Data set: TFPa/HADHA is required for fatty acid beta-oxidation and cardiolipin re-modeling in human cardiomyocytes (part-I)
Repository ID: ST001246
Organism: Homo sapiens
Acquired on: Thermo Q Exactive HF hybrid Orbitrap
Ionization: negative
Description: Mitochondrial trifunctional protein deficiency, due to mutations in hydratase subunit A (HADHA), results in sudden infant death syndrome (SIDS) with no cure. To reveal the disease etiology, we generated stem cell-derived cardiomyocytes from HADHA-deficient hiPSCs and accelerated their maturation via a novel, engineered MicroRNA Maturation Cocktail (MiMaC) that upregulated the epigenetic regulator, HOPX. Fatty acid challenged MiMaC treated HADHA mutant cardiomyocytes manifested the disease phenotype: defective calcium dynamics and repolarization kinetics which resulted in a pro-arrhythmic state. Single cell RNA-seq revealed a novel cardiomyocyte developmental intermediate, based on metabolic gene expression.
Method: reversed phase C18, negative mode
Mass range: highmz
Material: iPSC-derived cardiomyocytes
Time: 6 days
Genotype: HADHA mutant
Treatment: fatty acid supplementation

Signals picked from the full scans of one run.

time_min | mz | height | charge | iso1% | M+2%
8.61 | 1527.9334 | 2.2e4 | 1 | 105 | -
8.62 | 1347.9319 | 4.0e4 | 1 | 77 | 41
8.62 | 1295.8726 | 2.1e4 | - | - | -
8.62 | 1759.9555 | 1.8e4 | - | - | -
8.63 | 1607.9845 | 3.0e4 | - | - | -
8.63 | 1268.8533 | 2.5e4 | - | - | -
8.63 | 1544.9463 | 2.6e4 | - | - | -
8.63 | 1542.3485 | 2.0e4 | - | - | -
8.64 | 1407.9732 | 5.8e4 | - | - | -
8.64 | 1550.3770 | 4.1e4 | - | - | -
8.64 | 1659.3609 | 3.0e4 | - | - | -
8.64 | 1661.3616 | 2.8e4 | 1 | 69 | -
8.64 | 1583.4000 | 1.8e4 | 1 | 98 | 76
8.65 | 1687.9809 | 2.4e4 | - | - | -
8.66 | 1658.3592 | 3.3e4 | - | - | -
8.66 | 1395.9306 | 8.0e4 | 1 | 84 | -
8.66 | 1541.3509 | 4.8e4 | - | - | -
8.66 | 1660.3631 | 3.3e4 | - | - | -
8.66 | 1631.9568 | 2.1e4 | - | - | -
8.66 | 1430.9585 | 1.9e4 | - | - | -
8.66 | 1657.3643 | 1.8e4 | - | - | -
8.67 | 1606.0013 | 1.4e5 | 1 | 91 | 59
8.67 | 1608.9783 | 1.1e5 | 1 | 73 | -
8.67 | 1433.9868 | 9.7e4 | 1 | 87 | -
8.67 | 1485.9782 | 8.9e4 | 1 | 97 | 49
8.67 | 1545.9741 | 5.9e4 | 1 | 92 | 72
8.67 | 1408.9747 | 5.8e4 | - | - | -
8.67 | 1663.9662 | 4.3e4 | - | - | -
8.67 | 1667.9468 | 3.6e4 | 1 | 69 | -
8.67 | 1455.9733 | 3.0e4 | 1 | 86 | -
8.67 | 1593.9889 | 2.7e4 | - | - | -
8.67 | 1294.8693 | 2.4e4 | - | - | -
8.67 | 1502.2393 | 2.0e4 | 1 | 97 | -
8.67 | 1719.9522 | 1.9e4 | - | - | -
8.67 | 1563.9739 | 1.8e4 | - | - | -
8.67 | 1585.9636 | 5.2e4 | 1 | 113 | -
8.67 | 1688.0112 | 4.5e4 | 1 | 113 | 51
8.67 | 1673.9877 | 2.7e4 | 1 | 108 | 48
8.68 | 1627.9806 | 3.1e4 | - | - | -
8.68 | 1603.9464 | 3.1e4 | - | - | -
8.68 | 1501.7862 | 2.0e4 | - | - | -
8.68 | 1623.9572 | 2.0e4 | - | - | -
8.68 | 1591.9909 | 4.6e4 | 1 | 87 | -
8.68 | 1443.9309 | 3.2e4 | 1 | 91 | -
8.68 | 1480.9020 | 3.0e4 | - | - | -
8.68 | 1682.9860 | 2.7e4 | - | - | -
8.68 | 1691.9779 | 2.3e4 | - | - | -
8.69 | 1628.9891 | 3.3e4 | - | - | -
8.69 | 1502.7886 | 2.0e4 | - | - | -
8.71 | 1591.9774 | 3.7e4 | - | - | -
8.71 | 1298.8932 | 3.2e4 | - | - | -
8.71 | 1479.9042 | 3.0e4 | - | - | -
8.71 | 1481.9041 | 2.8e4 | - | - | -
8.71 | 1690.9687 | 2.1e4 | - | - | -
8.72 | 1681.9838 | 3.4e4 | - | - | -
8.72 | 1670.9430 | 1.7e4 | - | - | -
8.72 | 1296.8853 | 7.2e4 | - | - | -
8.72 | 1270.8682 | 4.5e4 | 1 | 80 | 42
8.72 | 1628.9646 | 2.0e4 | - | - | -
8.72 | 1721.9289 | 1.9e4 | - | - | -
8.72 | 1484.9325 | 1.7e4 | - | - | -
8.73 | 1505.9211 | 1.4e5 | 1 | 109 | 86
8.73 | 1516.9526 | 8.0e4 | - | - | -
8.73 | 1510.9497 | 7.5e4 | 1 | 86 | -
8.73 | 1597.9574 | 6.3e4 | - | - | -
8.73 | 1551.9347 | 5.3e4 | - | - | -
8.73 | 1588.9251 | 3.8e4 | 1 | 102 | -
8.73 | 1680.9615 | 3.0e4 | - | - | -
8.73 | 1426.8169 | 2.2e4 | - | - | -
8.73 | 1488.9824 | 1.9e4 | - | - | -
8.73 | 1445.1875 | 1.8e4 | - | - | -
8.73 | 1460.2066 | 1.8e4 | - | - | -
8.73 | 1610.9605 | 2.8e4 | - | - | -
8.73 | 1563.8834 | 2.0e4 | - | - | -
8.73 | 1694.9702 | 1.8e4 | - | - | -
8.73 | 1469.9438 | 9.9e4 | - | - | -
8.73 | 1431.9923 | 3.4e4 | 1 | 79 | -
8.73 | 1653.1764 | 2.7e4 | - | - | -
8.73 | 1735.9421 | 2.2e4 | - | - | -
8.73 | 1277.1054 | 1.8e4 | - | - | -
8.74 | 1611.9732 | 8.7e4 | - | - | -
8.74 | 1598.9531 | 5.7e4 | - | - | -
8.74 | 1297.8891 | 5.6e4 | - | - | -
8.74 | 1517.9582 | 4.5e4 | - | - | -
8.74 | 1562.1196 | 3.9e4 | - | - | -
8.74 | 1515.9473 | 8.6e4 | - | - | -
8.74 | 1587.9221 | 3.4e4 | - | - | -
8.74 | 1697.9348 | 2.6e4 | - | - | -
8.74 | 1279.9988 | 2.3e4 | - | - | -
8.74 | 1718.9264 | 2.3e4 | - | - | -
8.74 | 1591.2027 | 2.2e4 | - | - | -
8.74 | 1693.9560 | 2.2e4 | - | - | -
8.75 | 1503.1370 | 2.4e4 | - | - | -
8.75 | 1691.9308 | 2.3e4 | - | - | -
8.75 | 1640.9567 | 8.4e4 | - | - | -
8.75 | 1612.9739 | 7.0e4 | - | - | -
8.75 | 1608.9320 | 4.7e4 | - | - | -
8.75 | 1409.9793 | 4.2e4 | 1 | 86 | -
8.75 | 1594.9375 | 3.3e4 | - | - | -
8.75 | 1673.9129 | 3.3e4 | - | - | -
8.75 | 1459.2035 | 2.8e4 | - | - | -
8.75 | 1707.9672 | 2.7e4 | - | - | -
8.75 | 1712.1357 | 2.2e4 | - | - | -
8.75 | 1652.1798 | 2.0e4 | - | - | -
8.76 | 1560.1193 | 3.9e4 | - | - | -
8.76 | 1699.9448 | 3.6e4 | - | - | -
8.77 | 1589.8997 | 6.4e4 | 1 | 88 | -
8.77 | 1605.9556 | 5.8e4 | - | - | -
8.77 | 1636.9393 | 4.0e4 | - | - | -
8.77 | 1492.9490 | 3.6e4 | - | - | -
8.77 | 1426.3702 | 1.4e5 | 1 | 79 | -
8.77 | 1535.9453 | 1.3e5 | - | - | -
8.77 | 1613.9360 | 1.3e5 | - | - | -
8.77 | 1423.3743 | 1.0e5 | - | - | -
8.77 | 1553.9287 | 9.6e4 | - | - | -
8.77 | 1615.9450 | 9.6e4 | - | - | -
8.77 | 1453.8303 | 9.6e4 | - | - | -
8.77 | 1601.0057 | 8.8e4 | - | - | -
8.77 | 1641.9477 | 8.1e4 | 1 | 55 | -
8.77 | 1567.9372 | 7.5e4 | 1 | 100 | -
8.77 | 1526.9135 | 7.2e4 | 1 | 99 | 59
8.77 | 1310.8598 | 6.9e4 | 1 | 53 | -
8.77 | 1285.8471 | 6.8e4 | - | - | -
8.77 | 1443.1876 | 6.7e4 | - | - | -
8.77 | 1654.9504 | 5.9e4 | 1 | 92 | 103
8.77 | 1660.9646 | 5.5e4 | - | - | -
8.77 | 1512.9685 | 5.4e4 | 1 | 144 | -
8.77 | 1570.9417 | 5.2e4 | - | - | -
8.77 | 1610.9408 | 4.7e4 | - | - | -
8.77 | 1458.4645 | 4.7e4 | 1 | 64 | -
8.77 | 1548.9128 | 4.6e4 | - | - | -
8.77 | 1626.9626 | 2.4e4 | - | - | -
8.77 | 1692.9528 | 2.2e4 | - | - | -
8.77 | 1402.3277 | 2.0e4 | - | - | -
8.78 | 1322.9050 | 4.2e4 | - | - | -
8.78 | 1564.9517 | 3.7e4 | - | - | -
8.78 | 1436.9931 | 6.2e4 | - | - | -
8.78 | 1428.3778 | 5.7e4 | - | - | -
8.78 | 1525.9177 | 5.5e4 | - | - | -
8.78 | 1223.9096 | 4.3e4 | - | - | -
8.79 | 1490.9537 | 1.3e5 | 1 | 73 | -
8.79 | 1284.8473 | 9.1e4 | - | - | -
8.79 | 1463.4786 | 6.3e4 | 2 | 119 | -
8.79 | 1452.3324 | 5.9e4 | - | - | -
8.79 | 1706.9705 | 4.8e4 | - | - | -
8.79 | 1480.4499 | 2.1e4 | - | - | -
8.79 | 1396.9295 | 2.2e4 | - | - | -
8.80 | 1451.7198 | 1.0e5 | - | - | -
8.80 | 1490.0256 | 8.6e4 | - | - | -
8.80 | 1573.9541 | 6.2e4 | - | - | -
8.80 | 1554.9414 | 6.0e4 | - | - | -
8.80 | 1602.0148 | 4.1e4 | - | - | -
8.80 | 1408.9460 | 4.0e4 | - | - | -
8.80 | 1766.2527 | 2.2e4 | - | - | -
8.80 | 1609.9451 | 5.2e4 | - | - | -
8.80 | 1573.8997 | 4.9e4 | - | - | -
8.80 | 1591.2016 | 4.0e4 | - | - | -
8.80 | 1464.9882 | 3.6e4 | - | - | -
8.81 | 1459.0113 | 8.6e4 | - | - | -
8.81 | 1599.9967 | 7.1e4 | - | - | -
8.81 | 1569.9420 | 6.8e4 | - | - | -
8.81 | 1564.9534 | 3.6e4 | - | - | -
8.81 | 1473.4905 | 2.9e4 | - | - | -
8.81 | 1705.9725 | 5.0e4 | - | - | -
8.82 | 1571.9499 | 1.1e5 | 1 | 76 | -
8.82 | 1452.2722 | 1.0e5 | 2 | 248 | -
8.82 | 1552.9410 | 1.0e5 | - | - | -
8.82 | 1618.9489 | 9.7e4 | - | - | -
8.82 | 1679.9685 | 4.9e4 | - | - | -
8.82 | 1692.9577 | 2.3e4 | - | - | -
8.82 | 1296.8874 | 9.0e4 | - | - | -
8.82 | 1568.9489 | 6.4e4 | - | - | -
8.82 | 1484.4812 | 6.0e4 | - | - | -
8.82 | 1562.9681 | 5.5e4 | - | - | -
8.82 | 1719.9791 | 5.1e4 | - | - | -
8.82 | 1252.9612 | 4.4e4 | - | - | -
8.83 | 1653.9462 | 6.1e4 | - | - | -
8.83 | 1224.9130 | 1.8e4 | - | - | -
8.83 | 1602.0145 | 4.8e4 | - | - | -
8.83 | 1502.1546 | 4.8e4 | 1 | 94 | 63
8.83 | 1707.9588 | 3.3e4 | - | - | -
8.83 | 1594.9416 | 3.1e4 | - | - | -
8.83 | 1578.9665 | 1.2e5 | - | - | -
8.83 | 1484.9859 | 5.8e4 | - | - | -
8.83 | 1636.9421 | 5.6e4 | - | - | -
8.83 | 1591.8926 | 5.5e4 | - | - | -
8.83 | 1645.9450 | 4.5e4 | 1 | 89 | -
8.83 | 1443.1857 | 4.1e4 | - | - | -
8.84 | 1640.9581 | 1.2e5 | - | - | -
8.84 | 1619.9403 | 6.5e4 | - | - | -
8.84 | 1499.1551 | 4.7e4 | - | - | -
8.84 | 1691.9394 | 4.1e4 | - | - | -
8.84 | 1720.9856 | 4.0e4 | - | - | -
8.84 | 1607.9202 | 3.5e4 | - | - | -
8.84 | 1713.9583 | 3.4e4 | - | - | -
8.84 | 1695.9443 | 3.3e4 | - | - | -
8.84 | 1485.4788 | 3.2e4 | - | - | -
8.84 | 1700.9388 | 2.9e4 | - | - | -
8.84 | 1222.9128 | 2.8e4 | - | - | -
8.84 | 1253.9638 | 2.7e4 | - | - | -
8.84 | 1487.9920 | 2.4e4 | - | - | -
8.84 | 1394.9164 | 2.3e4 | - | - | -
8.85 | 1552.9558 | 6.9e4 | - | - | -
8.85 | 1563.1197 | 2.5e4 | 1 | 57 | -
8.85 | 1647.9572 | 2.2e4 | - | - | -
8.85 | 1614.9403 | 1.1e5 | - | - | -
8.85 | 1561.9623 | 8.2e4 | - | - | -
8.85 | 1616.9177 | 7.8e4 | 1 | 136 | -
8.85 | 1634.9581 | 5.7e4 | 1 | 87 | -
8.85 | 1297.8903 | 5.4e4 | - | - | -
8.85 | 1593.9271 | 4.7e4 | - | - | -
8.85 | 1569.9775 | 3.9e4 | - | - | -
8.85 | 1652.1853 | 2.7e4 | - | - | -
8.85 | 1493.9419 | 2.6e4 | - | - | -
8.85 | 1399.2333 | 2.5e4 | - | - | -
8.86 | 1279.9827 | 7.7e4 | - | - | -
8.86 | 1436.9727 | 5.5e4 | - | - | -
8.86 | 1278.9795 | 5.3e4 | - | - | -
8.86 | 1573.9214 | 4.4e4 | 1 | 138 | -
8.86 | 1644.9444 | 4.2e4 | - | - | -
8.86 | 1661.9619 | 3.6e4 | - | - | -
8.86 | 1672.9254 | 3.1e4 | - | - | -
8.86 | 1272.8777 | 2.8e4 | - | - | -
8.86 | 1606.9783 | 2.5e4 | - | - | -
8.86 | 1592.9013 | 3.4e4 | - | - | -
8.86 | 1735.9562 | 2.5e4 | - | - | -
8.86 | 1651.1784 | 2.3e4 | - | - | -
8.86 | 1717.9407 | 2.3e4 | - | - | -
8.86 | 1570.9490 | 2.1e4 | - | - | -
8.86 | 1545.9785 | 2.0e4 | - | - | -
8.86 | 1711.1366 | 1.8e4 | - | - | -
8.86 | 1659.9827 | 5.1e4 | - | - | -
8.86 | 1683.9441 | 2.8e4 | - | - | -
8.86 | 1620.9566 | 2.4e4 | - | - | -
8.87 | 1721.9519 | 2.3e4 | 1 | 142 | 98
8.87 | 1565.9708 | 2.1e4 | - | - | -
8.87 | 1443.1880 | 2.0e4 | - | - | -
8.87 | 1567.9829 | 8.8e4 | - | - | -
8.87 | 1714.9628 | 2.3e4 | - | - | -
8.87 | 1696.9427 | 2.2e4 | 1 | 123 | -
8.87 | 1521.9755 | 9.9e4 | 1 | 85 | -
8.87 | 1562.9832 | 9.4e4 | - | - | -
8.87 | 1576.9864 | 9.0e4 | - | - | -
8.87 | 1639.9683 | 7.2e4 | - | - | -
8.87 | 1650.9875 | 4.5e4 | 1 | 64 | -
8.87 | 1478.7949 | 4.5e4 | - | - | -
8.87 | 1587.9833 | 3.7e4 | - | - | -
8.87 | 1680.9752 | 3.1e4 | 1 | 90 | -
8.87 | 1685.9767 | 2.7e4 | - | - | -
8.87 | 1479.1921 | 2.7e4 | - | - | -
8.87 | 1739.9680 | 2.5e4 | - | - | -
8.87 | 1591.2059 | 2.5e4 | - | - | -
8.87 | 1246.8695 | 2.1e4 | - | - | -
8.87 | 1280.9900 | 2.1e4 | - | - | -
8.87 | 1654.1735 | 1.9e4 | - | - | -
8.87 | 1741.9630 | 1.8e4 | - | - | -
8.88 | 1662.9512 | 2.7e4 | - | - | -
8.88 | 1387.9647 | 2.2e4 | 1 | 92 | -
8.88 | 1779.9559 | 1.8e4 | - | - | -
8.88 | 1445.9462 | 1.8e4 | - | - | -
8.88 | 1569.9933 | 4.2e4 | - | - | -
8.88 | 1540.9819 | 2.8e4 | - | - | -
8.88 | 1708.9456 | 2.1e4 | - | - | -
8.88 | 1602.9310 | 2.0e4 | - | - | -
8.88 | 1745.9979 | 1.8e4 | - | - | -
8.89 | 1588.9779 | 1.8e4 | - | - | -
8.89 | 1433.9865 | 1.3e5 | 1 | 93 | -
8.89 | 1575.9845 | 1.1e5 | - | - | -
8.89 | 1413.9805 | 9.9e4 | 1 | 102 | 43
8.89 | 1563.9907 | 8.6e4 | 1 | 51 | 28
8.89 | 1664.0057 | 7.5e4 | 1 | 118 | 52
8.89 | 1657.9889 | 5.7e4 | 1 | 90 | -
8.89 | 1642.9387 | 5.6e4 | 1 | 102 | -
8.89 | 1618.9218 | 5.5e4 | - | - | -
8.89 | 1603.9795 | 5.4e4 | 1 | 82 | 49
8.89 | 1649.9823 | 4.8e4 | - | - | -
8.89 | 1666.9816 | 4.1e4 | - | - | -
8.89 | 1478.8397 | 2.9e4 | - | - | -
8.89 | 1598.9730 | 2.4e4 | - | - | -
8.89 | 1682.9593 | 2.1e4 | - | - | -
8.89 | 1743.9566 | 2.0e4 | 1 | 108 | -
8.89 | 1668.9764 | 1.9e4 | - | - | -
8.89 | 1322.9020 | 1.9e4 | - | - | -
8.89 | 1620.9343 | 1.9e4 | - | - | -
8.89 | 1669.9566 | 1.9e4 | - | - | -
8.89 | 1748.9743 | 1.7e4 | - | - | -
8.89 | 1568.9862 | 8.4e4 | - | - | -
8.89 | 1600.9206 | 2.1e4 | 1 | 114 | -
8.89 | 1627.0253 | 2.0e4 | - | - | -
8.89 | 1686.9890 | 2.0e4 | - | - | -
8.89 | 1554.0435 | 1.9e4 | - | - | -
8.89 | 1726.9503 | 1.9e4 | 1 | 66 | 85
8.89 | 1590.2092 | 1.8e4 | - | - | -
8.91 | 1456.9796 | 3.0e4 | - | - | -
8.91 | 1442.0050 | 9.7e4 | 1 | 38 | -
8.91 | 1462.9903 | 8.5e4 | - | - | -
8.91 | 1483.9980 | 4.5e4 | - | - | -
8.91 | 1667.9779 | 2.9e4 | - | - | -
8.91 | 1540.9653 | 2.1e4 | - | - | -
8.91 | 1721.9655 | 1.9e4 | - | - | -
8.91 | 1636.9589 | 1.8e4 | - | - | -
8.91 | 1732.9956 | 1.7e4 | 1 | 61 | -
8.91 | 1700.9006 | 2.2e4 | - | - | -
8.91 | 1670.9587 | 2.0e4 | 1 | 77 | -
8.92 | 1462.0016 | 1.3e5 | - | - | -
8.93 | 1486.0195 | 3.0e4 | - | - | -
8.94 | 1487.0206 | 2.4e4 | - | - | -
8.97 | 1409.9881 | 6.6e4 | 1 | 91 | -
8.97 | 1731.3834 | 2.1e4 | 1 | 150 | -
8.97 | 1617.4043 | 1.2e5 | 1 | 149 | -
8.97 | 1436.0032 | 9.1e4 | 1 | 74 | -
8.97 | 1487.9980 | 6.3e4 | 1 | 85 | 43
8.97 | 1608.0213 | 5.1e4 | 1 | 99 | 60
8.97 | 1349.9497 | 4.5e4 | 1 | 80 | 38
8.97 | 1610.9948 | 4.3e4 | 1 | 81 | 45
8.97 | 1457.9876 | 2.9e4 | - | - | -
8.97 | 1431.9693 | 2.8e4 | 1 | 88 | -
8.97 | 1547.9933 | 2.6e4 | - | - | -
8.97 | 1271.8729 | 2.0e4 | - | - | -
8.97 | 1371.9325 | 1.7e4 | 1 | 86 | -
8.98 | 1603.0064 | 2.2e4 | - | - | -
8.99 | 1589.0013 | 1.9e4 | - | - | -
8.99 | 1458.9910 | 2.7e4 | - | - | -
8.99 | 1548.9975 | 2.3e4 | - | - | -
9.00 | 1595.0121 | 1.7e4 | - | - | -
9.03 | 1532.0577 | 3.1e4 | - | - | -
9.03 | 1601.9999 | 1.8e4 | - | - | -
9.06 | 1397.9466 | 5.9e4 | 1 | 97 | -
9.06 | 1502.1549 | 3.7e4 | - | - | -
9.06 | 1412.0002 | 3.5e4 | 1 | 80 | -
9.06 | 1500.1519 | 3.3e4 | - | - | -
9.06 | 1481.9186 | 3.0e4 | 1 | 74 | 67
9.06 | 1565.8980 | 2.1e4 | 1 | 93 | 79
9.06 | 1530.0433 | 1.3e5 | - | - | -
9.06 | 1508.9389 | 1.1e5 | - | - | -
9.06 | 1438.0130 | 4.7e4 | - | - | -
9.06 | 1553.0339 | 4.1e4 | - | - | -
9.06 | 1590.9373 | 2.8e4 | - | - | -
9.07 | 1531.0473 | 1.3e5 | - | - | -
9.07 | 1509.9360 | 8.8e4 | 1 | 51 | -
9.07 | 1612.9677 | 1.9e4 | - | - | -
9.08 | 1531.9689 | 1.2e5 | 1 | 98 | -
9.08 | 1507.9356 | 1.0e5 | - | - | -
9.08 | 1433.0144 | 2.7e4 | - | - | -
9.08 | 1506.9550 | 2.0e4 | - | - | -
9.08 | 1571.9602 | 1.8e4 | - | - | -
9.08 | 1465.9419 | 1.7e4 | - | - | -
9.08 | 1504.1454 | 1.8e4 | - | - | -
9.09 | 1517.9654 | 5.9e4 | 1 | 79 | 52
9.09 | 1613.9943 | 4.9e4 | - | - | -
9.09 | 1501.1527 | 4.2e4 | - | - | -
9.09 | 1589.9382 | 3.7e4 | - | - | -
9.09 | 1439.0167 | 3.5e4 | - | - | -
9.09 | 1607.9681 | 3.3e4 | - | - | -
9.09 | 1405.9958 | 2.8e4 | - | - | -
9.09 | 1427.7897 | 2.4e4 | - | - | -
9.09 | 1445.9463 | 2.1e4 | 1 | 110 | -
9.09 | 1629.9541 | 1.8e4 | 1 | 89 | -
9.09 | 1512.9667 | 4.7e4 | 1 | 105 | 53
9.09 | 1300.9095 | 2.6e4 | - | - | -
9.09 | 1609.9645 | 2.4e4 | - | - | -
9.09 | 1695.9689 | 2.1e4 | - | - | -
9.09 | 1577.9258 | 1.9e4 | 1 | 70 | -
9.09 | 1492.0374 | 1.8e4 | - | - | -
9.10 | 1595.9194 | 2.5e4 | - | - | -
9.10 | 1575.9928 | 2.1e4 | - | - | -
9.10 | 1525.9928 | 5.2e4 | - | - | -
9.10 | 1511.9428 | 2.8e4 | - | - | -
9.10 | 1600.9780 | 3.3e4 | - | - | -
9.10 | 1528.9366 | 2.9e4 | 1 | 98 | 69
9.10 | 1636.9785 | 2.9e4 | - | - | -
9.10 | 1608.9803 | 2.4e4 | - | - | -
9.10 | 1493.9596 | 2.3e4 | - | - | -
9.10 | 1679.9668 | 1.9e4 | - | - | -
9.11 | 1538.9873 | 1.0e5 | - | - | -
9.11 | 1298.8999 | 7.7e4 | 1 | 72 | -
9.11 | 1633.9844 | 7.1e4 | - | - | -
9.11 | 1618.9356 | 6.1e4 | 1 | 103 | -
9.11 | 1614.9960 | 5.1e4 | - | - | -
9.11 | 1593.9117 | 4.7e4 | 1 | 78 | -
9.11 | 1540.9968 | 4.4e4 | - | - | -
9.11 | 1627.9988 | 3.8e4 | - | - | -
9.11 | 1296.8862 | 3.6e4 | 1 | 84 | -
9.11 | 1657.9718 | 3.0e4 | - | - | -
9.11 | 1697.9645 | 2.8e4 | 1 | 82 | -
9.11 | 1475.3538 | 2.6e4 | - | - | -
9.11 | 1662.9904 | 2.6e4 | - | - | -
9.11 | 1550.9231 | 2.3e4 | - | - | -
9.11 | 1588.9812 | 2.2e4 | - | - | -
9.11 | 1693.9538 | 2.1e4 | - | - | -
9.11 | 1428.2070 | 2.1e4 | - | - | -
9.11 | 1504.3799 | 2.1e4 | 1 | 49 | -
9.11 | 1721.9895 | 2.0e4 | - | - | -
9.11 | 1674.9287 | 1.9e4 | 1 | 120 | -
9.11 | 1632.9427 | 1.9e4 | - | - | -
9.11 | 1700.9402 | 1.8e4 | - | - | -
9.11 | 1716.9911 | 1.7e4 | - | - | -
9.11 | 1556.9456 | 3.6e4 | - | - | -
9.11 | 1659.9591 | 2.2e4 | - | - | -
9.11 | 1637.9495 | 2.9e4 | 1 | 83 | -
